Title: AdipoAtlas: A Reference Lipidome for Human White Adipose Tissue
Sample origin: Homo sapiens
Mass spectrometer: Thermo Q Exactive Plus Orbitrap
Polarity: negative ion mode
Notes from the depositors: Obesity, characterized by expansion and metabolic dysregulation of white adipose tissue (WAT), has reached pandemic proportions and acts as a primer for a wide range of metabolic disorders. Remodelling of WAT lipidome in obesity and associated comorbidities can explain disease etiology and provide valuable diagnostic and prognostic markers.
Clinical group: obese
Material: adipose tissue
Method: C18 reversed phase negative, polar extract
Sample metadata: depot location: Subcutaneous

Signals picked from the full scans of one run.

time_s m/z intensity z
1212 993.650 3.6e5 1
1212 854.672 3.4e5 1
1212 1129.624 7.4e4 1
1212 968.711 7.0e4 1
1212 987.633 6.3e4 -
1212 792.612 6.2e4 1
1212 102.854 4.4e4 -
1212 844.643 4.3e4 -
1212 883.691 3.3e4 1
1214 134.865 8.0e5 -
1216 637.597 3.5e4 -
1217 115.021 7.6e4 -
1220 636.593 8.8e4 -
1221 710.630 4.2e4 -
1222 692.620 3.5e4 -
1224 134.865 8.4e5 -
1224 899.647 6.3e5 1
1224 828.657 3.2e5 1
1224 678.604 1.9e5 1
1224 1035.621 1.2e5 1
1224 871.691 9.1e4 -
1224 821.631 6.9e4 -
1224 1103.609 5.4e4 -
1224 961.617 4.3e4 1
1224 967.634 2.7e5 1
1224 771.635 7.0e4 1
1224 896.645 5.1e4 1
1224 1166.777 3.7e4 -
1227 134.865 8.8e5 -
1227 704.620 8.4e4 1
1227 872.694 5.4e4 1
1227 889.618 5.2e4 -
1227 640.589 4.0e4 1
1227 860.638 3.8e4 -
1227 822.635 3.4e4 -
1227 1104.612 3.4e4 -
1229 135.010 7.0e4 -
1230 239.060 6.2e4 -
1233 134.865 8.5e5 -
1233 1092.769 5.4e4 -
1233 1171.596 3.4e4 -
1236 112.988 4.4e4 -
1237 694.618 4.2e4 -
1237 669.596 3.8e4 -
1237 642.560 3.3e4 -
1237 720.632 3.5e4 -
1238 666.596 2.4e5 1
1238 652.588 1.4e5 1
1238 693.614 7.4e4 -
1238 860.695 7.1e4 1
1238 680.610 5.6e4 -
1238 670.571 3.6e4 -
1238 744.555 3.6e4 1
1240 678.604 5.1e5 1
1240 668.575 1.0e5 1
1241 216.937 4.9e4 -
1241 695.594 4.1e4 -
1242 134.865 1.1e6 -
1242 160.976 1.6e5 -
1243 316.887 3.6e4 -
1243 356.924 4.0e4 -
1244 711.558 4.6e4 1
1245 160.976 1.6e5 -
1246 112.987 4.1e4 -
1248 640.580 2.3e5 1
1248 158.978 1.1e6 -
1248 624.594 4.7e4 1
1249 642.577 6.6e4 1
1249 668.604 4.4e4 -
1252 160.976 1.7e5 -
1252 146.961 2.1e5 -
1253 112.987 4.8e4 -
1253 842.672 1.1e5 1
1253 833.675 9.2e4 1
1253 1180.793 7.3e4 1
1253 174.952 3.4e4 -
1254 756.591 5.4e4 1
1254 685.591 8.7e4 -
1254 695.630 4.7e4 -
1256 682.591 5.9e5 1
1256 709.610 2.3e5 1
1256 1049.637 6.7e4 1
1256 760.607 6.1e4 1
1256 718.616 6.1e4 1
1256 845.675 1.0e6 1
1256 913.663 2.6e5 1
1256 806.596 4.3e4 -
1256 1117.624 3.8e4 1
1257 160.976 1.7e5 -
1258 981.650 1.2e5 1
1258 1106.785 8.5e4 -
1258 915.669 3.7e4 -
1258 718.635 3.5e4 1
1260 1107.788 5.8e4 1
1266 656.575 2.5e5 1
1266 160.976 1.7e5 -
1266 690.640 3.3e4 -
1266 666.604 9.2e5 1
1266 1018.741 4.7e4 1
1267 372.901 5.5e4 -
1269 568.840 3.6e4 -
1269 668.611 1.1e5 1
1269 576.864 8.0e4 -
1269 706.635 7.5e4 1
1269 684.599 5.9e4 -
1269 644.851 4.6e4 -
1269 583.884 3.8e4 -
1269 394.892 3.5e4 -
1270 792.860 4.5e4 -
1271 134.866 4.3e5 -
1272 508.876 7.8e4 -
1272 714.844 4.7e4 -
1272 312.875 3.4e4 -
1273 424.911 4.1e4 -
1274 160.976 1.6e5 -
1274 440.889 7.9e4 -
1274 786.843 4.9e4 -
1275 136.863 7.0e5 -
1275 157.872 4.0e4 -
1279 664.625 3.1e5 1
1279 885.706 4.9e4 -
1279 694.637 7.2e4 1
1279 654.596 5.8e4 1
1281 112.983 4.0e4 -
1281 846.659 4.9e4 1
1282 856.688 2.2e5 1
1282 924.676 5.0e4 -
1283 160.976 1.7e5 -
1284 112.983 3.6e4 -
1288 927.678 5.0e5 1
1288 995.665 2.5e5 1
1288 160.976 1.7e5 -
1288 1063.653 1.4e5 1
1288 1131.640 8.4e4 1
1288 1199.627 5.0e4 1
1288 668.621 4.6e4 1
1288 917.649 4.2e4 1
1288 1061.775 4.0e4 1
1288 799.667 3.9e4 1
1288 263.877 1.1e5 -
1288 849.662 5.4e4 1
1288 1120.800 4.8e4 1
1288 985.637 3.8e4 1
1288 712.646 3.6e4 1
1289 112.987 5.9e4 -
1289 134.865 1.0e6 -
1294 205.014 4.2e4 -
1295 160.976 1.5e5 -
1295 671.594 4.5e4 -
1296 112.987 5.1e4 -
1298 697.610 4.7e4 -
1298 680.620 4.3e5 1
1298 670.591 1.5e5 -
1298 970.756 9.0e4 1
1298 706.635 5.5e4 -
1298 672.587 3.4e4 -
1299 160.976 1.8e5 -
1302 134.866 4.2e5 -
1302 138.860 1.4e5 -
1302 112.983 3.9e4 -
1304 136.872 3.3e4 -
1304 678.640 5.2e5 -
1304 680.647 7.8e4 -
1304 652.625 4.8e4 1
1306 695.630 6.1e4 -
1306 679.644 2.3e5 -
1306 668.612 9.7e4 1
1307 452.862 3.7e4 -
1310 160.976 1.7e5 -
1310 370.886 5.1e4 -
1317 1075.790 6.7e4 1
1317 873.707 4.2e4 -
1318 300.902 8.7e4 -
1319 160.976 1.6e5 -
1320 985.775 6.2e4 -
1321 685.610 1.2e5 -
1322 687.607 3.7e4 -
1323 694.635 8.8e5 1
1323 684.607 2.6e5 -
1323 711.626 1.3e5 1
1323 984.771 1.2e5 -
1323 686.602 9.2e4 -
1323 265.875 6.0e4 -
1325 160.976 1.8e5 -
1327 136.862 2.2e5 -
1327 384.875 3.7e4 -
1331 718.855 1.4e5 -
1331 492.899 4.6e4 -
1331 496.949 3.4e4 -
1331 216.937 6.1e4 -
1331 232.764 3.3e4 -
1332 380.863 4.0e4 -
1332 588.837 3.5e4 -
1334 191.946 4.8e4 -
1336 560.886 4.1e4 -
1339 582.881 3.6e5 -
1339 447.909 4.6e4 1
1339 520.849 3.4e4 -
1339 160.976 1.7e5 -
1339 368.889 1.5e5 -
